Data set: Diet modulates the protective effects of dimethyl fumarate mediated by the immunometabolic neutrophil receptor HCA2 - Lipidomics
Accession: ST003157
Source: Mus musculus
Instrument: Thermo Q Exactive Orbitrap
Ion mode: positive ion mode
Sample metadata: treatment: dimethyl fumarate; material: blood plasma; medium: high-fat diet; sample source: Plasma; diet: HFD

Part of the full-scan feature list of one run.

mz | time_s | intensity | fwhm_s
839.6500 | 1179 | 4.2e6 | 10
1750.4063 | 1179 | 3.7e6 | 16
920.8922 | 1179 | 3.0e6 | 13
856.7370 | 1179 | 2.7e6 | 24
1745.4555 | 1179 | 1.6e6 | 10
907.7544 | 1179 | 1.5e6 | 25
1848.5054 | 1179 | 1.5e6 | 10
938.7265 | 1179 | 1.2e6 | 13
256.2987 | 1179 | 5.8e5 | 33
1828.4535 | 1181 | 1.0e7 | 22
495.4393 | 1181 | 9.5e6 | 10
649.5174 | 1181 | 8.8e6 | 22
958.7839 | 1181 | 8.0e6 | 10
1873.5165 | 1181 | 8.0e6 | 10
1823.5008 | 1181 | 8.0e6 | 16
1624.3642 | 1181 | 7.6e6 | 13
991.7123 | 1181 | 7.0e6 | 16
1598.3485 | 1181 | 6.5e6 | 10
961.7945 | 1181 | 4.6e6 | 10
971.6830 | 1181 | 4.5e6 | 10
1619.4104 | 1181 | 4.4e6 | 10
1012.8064 | 1181 | 4.0e6 | 13
971.8909 | 1181 | 3.9e6 | 10
1695.4403 | 1181 | 3.7e6 | 10
1928.4818 | 1181 | 3.6e6 | 13
1594.3975 | 1181 | 3.5e6 | 10
1923.5362 | 1181 | 2.8e6 | 16
1011.8098 | 1181 | 2.5e6 | 13
673.5176 | 1181 | 2.3e6 | 10
1573.3360 | 1181 | 2.3e6 | 10
1044.7285 | 1181 | 2.1e6 | 13
1129.6841 | 1181 | 1.7e6 | 13
979.7531 | 1181 | 1.5e6 | 13
813.6353 | 1181 | 1.3e6 | 10
1073.8974 | 1181 | 1.3e6 | 19
1179.6997 | 1181 | 1.2e6 | 10
937.7235 | 1181 | 1.1e6 | 16
963.7418 | 1181 | 9.5e5 | 13
1650.3784 | 1184 | 6.3e6 | 11
1747.4683 | 1184 | 4.7e6 | 11
1802.4367 | 1184 | 4.3e6 | 22
863.6891 | 1184 | 2.6e6 | 16
1797.4886 | 1184 | 2.3e6 | 16
1646.4281 | 1184 | 2.3e6 | 11
1043.7256 | 1184 | 1.6e6 | 13
1025.7536 | 1184 | 1.5e6 | 16
337.2721 | 1184 | 6.1e5 | 27
782.5683 | 1184 | 4.2e5 | 16
1779.4421 | 1187 | 9.3e6 | 11
827.7108 | 1187 | 8.0e6 | 11
1676.3945 | 1187 | 5.6e6 | 11
1773.4807 | 1187 | 3.8e6 | 19
891.6818 | 1187 | 2.7e6 | 17
1698.4549 | 1187 | 2.7e6 | 14
1671.4391 | 1187 | 1.9e6 | 13
621.4863 | 1187 | 1.2e6 | 16
918.8047 | 1187 | 6.4e5 | 19
604.5351 | 1187 | 4.6e5 | 24
1729.4281 | 1189 | 8.6e6 | 14
1854.4686 | 1189 | 4.6e6 | 11
897.6980 | 1192 | 7.2e6 | 11
1800.5067 | 1192 | 7.0e6 | 22
937.7938 | 1192 | 6.9e6 | 11
1724.4748 | 1192 | 4.2e6 | 14
984.7970 | 1192 | 3.2e6 | 14
914.7766 | 1192 | 1.5e6 | 19
887.7113 | 1192 | 7.1e5 | 19
882.7527 | 1195 | 9.7e6 | 17
897.8642 | 1195 | 7.7e6 | 11
780.7071 | 1195 | 2.5e6 | 19
1105.6822 | 1195 | 2.4e6 | 11
571.4697 | 1195 | 2.0e6 | 14
1027.7727 | 1195 | 1.9e6 | 11
913.7223 | 1195 | 1.5e6 | 19
1173.6728 | 1195 | 1.4e6 | 14
675.5313 | 1195 | 1.2e6 | 25
1046.8139 | 1195 | 1.2e6 | 22
888.7658 | 1195 | 1.1e6 | 14
754.6888 | 1195 | 1.0e6 | 14
1906.5036 | 1198 | 2.8e6 | 17
1901.5515 | 1198 | 2.3e6 | 19
1766.4405 | 1198 | 5.3e5 | 17
1804.4547 | 1200 | 9.8e6 | 22
1875.5349 | 1200 | 9.5e6 | 14
930.7608 | 1200 | 8.9e6 | 11
597.4867 | 1200 | 8.8e6 | 14
967.7135 | 1200 | 7.7e6 | 16
853.7270 | 1200 | 7.1e6 | 25
1855.4702 | 1200 | 6.3e6 | 11
1799.5034 | 1200 | 5.9e6 | 19
988.8059 | 1200 | 5.5e6 | 14
987.8109 | 1200 | 5.3e6 | 11
647.5019 | 1200 | 4.7e6 | 8
832.7365 | 1200 | 4.5e6 | 16
1019.7279 | 1200 | 4.2e6 | 16
1850.5263 | 1200 | 4.0e6 | 19
1849.5204 | 1200 | 2.1e6 | 22
1155.6997 | 1200 | 1.7e6 | 11
1036.7151 | 1200 | 1.0e6 | 11
806.7216 | 1203 | 5.8e6 | 14
1932.5170 | 1203 | 1.7e6 | 14
863.7087 | 1206 | 5.8e6 | 13
561.4866 | 1206 | 1.6e6 | 16
587.5017 | 1206 | 1.1e6 | 11
934.7837 | 1209 | 7.1e6 | 19
1075.9139 | 1209 | 4.7e6 | 22
1048.8288 | 1209 | 4.4e6 | 16
1909.5233 | 1209 | 2.9e6 | 13
1049.8968 | 1209 | 2.9e6 | 27
1904.5658 | 1209 | 2.1e6 | 16
1023.8847 | 1209 | 1.1e6 | 11
1852.5388 | 1211 | 8.7e6 | 11
1857.4901 | 1211 | 8.2e6 | 25
943.7129 | 1211 | 7.4e6 | 13
964.8076 | 1211 | 6.8e6 | 13
651.5335 | 1211 | 6.7e6 | 19
963.8109 | 1211 | 5.1e6 | 13
995.7289 | 1211 | 4.2e6 | 13
924.8864 | 1211 | 2.3e6 | 13
993.7298 | 1211 | 2.2e6 | 22
1704.4251 | 1214 | 9.2e6 | 8
1699.4760 | 1214 | 6.1e6 | 11
897.6997 | 1214 | 6.0e6 | 11
960.7991 | 1214 | 4.8e6 | 16
897.8652 | 1214 | 4.8e6 | 13
677.5487 | 1214 | 1.1e6 | 16
523.4716 | 1219 | 9.9e6 | 11
1675.4712 | 1219 | 8.2e6 | 13
519.4400 | 1219 | 4.3e6 | 11
899.8815 | 1222 | 9.2e6 | 17
940.8066 | 1222 | 5.8e6 | 16
971.7294 | 1222 | 5.7e6 | 25
1881.5694 | 1222 | 2.3e6 | 24
1050.8443 | 1222 | 1.6e6 | 30
256.2991 | 1222 | 7.0e5 | 24
1835.5047 | 1224 | 9.9e6 | 24
649.5180 | 1224 | 9.9e6 | 13
914.7932 | 1224 | 4.9e6 | 16
893.6997 | 1224 | 4.7e6 | 16
945.7139 | 1224 | 4.6e6 | 16
1855.5643 | 1224 | 4.2e6 | 27
986.8171 | 1224 | 1.7e6 | 27
629.5424 | 1224 | 1.0e6 | 19
919.7143 | 1227 | 5.0e6 | 22
808.7382 | 1230 | 5.4e6 | 17
1860.5105 | 1230 | 3.6e6 | 30
782.7225 | 1230 | 2.8e6 | 19
1107.7036 | 1230 | 1.7e6 | 22
1722.4627 | 1230 | 1.5e6 | 14
941.7569 | 1230 | 1.2e6 | 11
1882.5807 | 1233 | 2.3e6 | 14
561.4871 | 1233 | 2.3e6 | 11
1888.5438 | 1233 | 2.2e6 | 11
1886.5259 | 1233 | 2.0e6 | 30
651.5337 | 1236 | 8.0e6 | 22
966.8242 | 1236 | 6.3e6 | 11
925.7084 | 1236 | 5.8e6 | 12
891.7417 | 1236 | 5.5e6 | 11
1857.5792 | 1236 | 5.0e6 | 17
909.7797 | 1236 | 4.6e6 | 16
997.7432 | 1236 | 3.3e6 | 11
965.8276 | 1236 | 3.0e6 | 11
962.8152 | 1236 | 2.6e6 | 19
1798.5004 | 1236 | 2.5e6 | 11
654.5525 | 1236 | 1.4e6 | 14
590.5218 | 1236 | 9.9e5 | 11
1077.9274 | 1238 | 9.0e6 | 25
981.7837 | 1238 | 8.4e6 | 16
1051.9127 | 1238 | 6.6e6 | 22
1767.5308 | 1238 | 5.9e6 | 16
1794.5570 | 1238 | 2.2e6 | 11
1031.7988 | 1238 | 2.2e6 | 11
991.8364 | 1238 | 1.4e6 | 22
827.7107 | 1241 | 8.6e6 | 8
623.5032 | 1241 | 2.4e6 | 16
917.7552 | 1241 | 1.5e6 | 27
1756.5401 | 1244 | 8.1e6 | 13
1679.5046 | 1244 | 6.8e6 | 13
1684.4585 | 1244 | 5.3e6 | 19
1721.5348 | 1244 | 2.2e6 | 16
521.4558 | 1244 | 2.1e6 | 11
1740.5007 | 1246 | 6.9e6 | 7
1834.5868 | 1246 | 5.7e6 | 22
1709.5344 | 1246 | 2.7e6 | 13
905.8226 | 1246 | 2.0e6 | 7
339.2884 | 1246 | 9.5e5 | 19
938.8162 | 1249 | 9.6e6 | 25
629.5488 | 1249 | 5.5e6 | 16
973.7411 | 1249 | 5.3e6 | 19
942.8265 | 1249 | 5.1e6 | 16
941.8311 | 1249 | 5.0e6 | 30
921.7301 | 1249 | 4.8e6 | 16
895.7174 | 1249 | 4.5e6 | 16
948.7283 | 1249 | 3.1e6 | 10
1860.5987 | 1249 | 1.6e6 | 16
1814.5302 | 1252 | 9.6e6 | 19
627.5339 | 1252 | 8.6e6 | 41
1028.8634 | 1252 | 7.0e6 | 16
1054.8801 | 1252 | 2.4e6 | 11
810.7547 | 1255 | 8.3e6 | 14
